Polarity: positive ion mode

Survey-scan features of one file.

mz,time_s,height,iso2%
660.628,972,5.8e1,-
664.664,972,5.7e1,-
602.562,972,5.4e1,-
522.495,972,5.1e1,-
676.670,972,4.3e1,-
666.683,972,4.1e1,-
555.566,972,3.2e1,-
383.272,972,2.6e1,-
717.709,972,2.1e1,-
580.573,973,9.3e1,-
650.658,973,5.7e1,-
524.516,973,5.4e1,-
546.491,973,3.3e1,-
702.665,973,3.2e1,-
569.577,973,3.0e1,-
482.459,973,2.7e1,-
691.703,973,2.3e1,-
675.653,973,2.2e1,-
578.560,973,7.8e1,-
602.553,973,5.4e1,-
595.590,973,4.4e1,-
575.524,973,2.8e1,-
541.562,973,2.1e1,-
640.557,973,2.1e1,-
610.610,974,5.6e1,-
652.663,974,4.7e1,-
658.627,974,4.2e1,-
537.866,974,3.6e1,-
585.505,974,2.2e1,-
540.853,974,6.6e1,-
538.526,974,5.7e1,-
633.597,974,4.3e1,-
637.623,974,3.5e1,-
508.481,974,3.2e1,-
720.704,974,2.4e1,-
678.673,975,6.0e1,-
510.505,975,4.4e1,-
692.682,975,4.1e1,-
427.293,975,3.5e1,-
498.487,975,3.2e1,-
937.586,975,2.2e1,-
635.146,975,9.2e1,-
184.984,975,3.3e1,-
508.481,975,3.2e1,-
556.569,975,2.6e1,-
518.827,976,6.1e1,-
1013.690,976,4.4e1,-
265.962,976,3.3e1,-
556.558,976,2.9e1,-
716.681,976,2.8e1,-
639.658,976,2.7e1,-
584.601,976,2.7e1,-
606.584,976,8.6e1,-
568.573,976,7.3e1,-
441.309,976,4.0e1,-
647.621,976,3.8e1,-
265.958,976,3.1e1,-
655.598,976,2.1e1,-
604.572,977,8.3e1,-
660.636,977,5.0e1,-
146.979,977,4.2e1,-
688.656,977,3.6e1,-
558.500,977,3.4e1,-
508.468,977,2.9e1,-
685.634,977,2.8e1,-
724.683,977,2.5e1,-
1014.677,977,2.1e1,-
582.588,977,6.8e1,-
662.638,977,4.5e1,-
674.645,977,4.4e1,-
631.586,977,4.0e1,-
617.567,977,4.0e1,-
226.952,977,3.8e1,-
512.513,977,3.7e1,-
143.958,977,3.4e1,-
229.139,977,3.3e1,-
563.532,977,3.1e1,-
899.527,977,2.5e1,-
969.657,978,6.3e1,-
621.599,978,5.0e1,-
644.601,978,4.7e1,-
586.526,978,3.7e1,-
493.841,978,3.6e1,-
319.297,978,3.4e1,-
626.559,978,3.2e1,-
811.493,978,3.1e1,-
547.487,978,2.4e1,-
485.337,978,2.3e1,-
523.496,978,2.1e1,-
470.467,978,2.0e1,-
365.108,978,2.0e1,-
496.318,978,9.1e1,-
574.519,978,4.4e1,-
579.561,978,4.4e1,-
645.601,978,4.0e1,-
273.162,978,3.1e1,-
594.590,979,8.6e1,-
566.556,979,8.2e1,-
686.645,979,3.7e1,-
129.988,979,2.6e1,-
